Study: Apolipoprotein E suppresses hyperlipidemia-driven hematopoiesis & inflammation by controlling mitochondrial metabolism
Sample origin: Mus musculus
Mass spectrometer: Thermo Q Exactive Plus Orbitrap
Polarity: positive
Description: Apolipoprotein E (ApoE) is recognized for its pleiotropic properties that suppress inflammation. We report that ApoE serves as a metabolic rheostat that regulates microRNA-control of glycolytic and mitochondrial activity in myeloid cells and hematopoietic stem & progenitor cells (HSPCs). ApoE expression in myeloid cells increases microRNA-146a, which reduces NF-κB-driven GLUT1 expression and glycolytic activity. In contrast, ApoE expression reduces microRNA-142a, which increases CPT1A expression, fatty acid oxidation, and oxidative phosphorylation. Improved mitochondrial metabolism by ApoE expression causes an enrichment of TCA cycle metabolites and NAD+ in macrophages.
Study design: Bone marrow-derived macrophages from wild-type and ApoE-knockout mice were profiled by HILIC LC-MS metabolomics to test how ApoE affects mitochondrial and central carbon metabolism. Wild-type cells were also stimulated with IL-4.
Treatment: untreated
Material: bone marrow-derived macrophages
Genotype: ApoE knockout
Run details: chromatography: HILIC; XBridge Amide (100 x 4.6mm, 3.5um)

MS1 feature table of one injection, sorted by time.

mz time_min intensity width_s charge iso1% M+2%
194.0786 4.78 7.0e4 66 - - -
482.0201 4.81 4.2e5 14 1 13 54
315.1909 4.81 1.9e5 57 - - -
315.2274 4.81 1.7e5 22 - - -
329.2068 4.81 1.6e5 33 - - -
301.2120 4.81 1.4e5 23 - - -
343.2222 4.81 9.2e4 24 - - -
359.2533 4.81 7.4e4 16 - - -
372.3467 4.81 7.4e4 73 - - -
345.2014 4.81 7.2e4 33 - - -
286.2486 4.81 6.8e4 29 - - -
482.4046 4.81 3.7e4 14 - - -
262.1344 4.81 3.6e4 17 - - -
288.1996 4.81 3.6e4 12 - - -
236.1644 4.81 3.5e4 29 - - -
181.1698 4.81 3.5e4 26 - - -
488.3573 4.81 3.2e4 12 - - -
301.1755 4.84 1.3e5 26 - - -
357.2380 4.84 9.0e4 26 - - -
165.1133 4.84 8.9e4 96 - - -
187.1263 4.84 7.6e4 112 - - -
154.0862 4.84 7.2e4 60 - - -
359.2170 4.84 4.8e4 17 - - -
331.1857 4.84 4.6e4 28 - - -
505.4110 4.84 4.5e4 7 - - -
75.0553 4.84 4.5e4 54 - - -
330.3363 4.84 4.0e4 38 - - -
373.2329 4.84 3.6e4 7 - - -
360.2010 4.84 3.2e4 28 - - -
445.2324 4.87 1.5e5 62 - - -
473.2641 4.87 5.7e4 38 - - -
274.2376 4.87 3.2e4 14 - - -
536.1650 4.87 3.1e4 12 - - -
190.0556 4.87 2.6e4 12 - - -
66.0340 4.89 8.1e4 107 - - -
453.2093 4.89 7.4e4 22 - - -
393.2092 4.89 5.5e4 19 - - -
191.0504 4.89 3.9e4 19 - - -
100.0392 4.89 3.7e4 57 - - -
200.2371 4.92 3.4e4 23 - - -
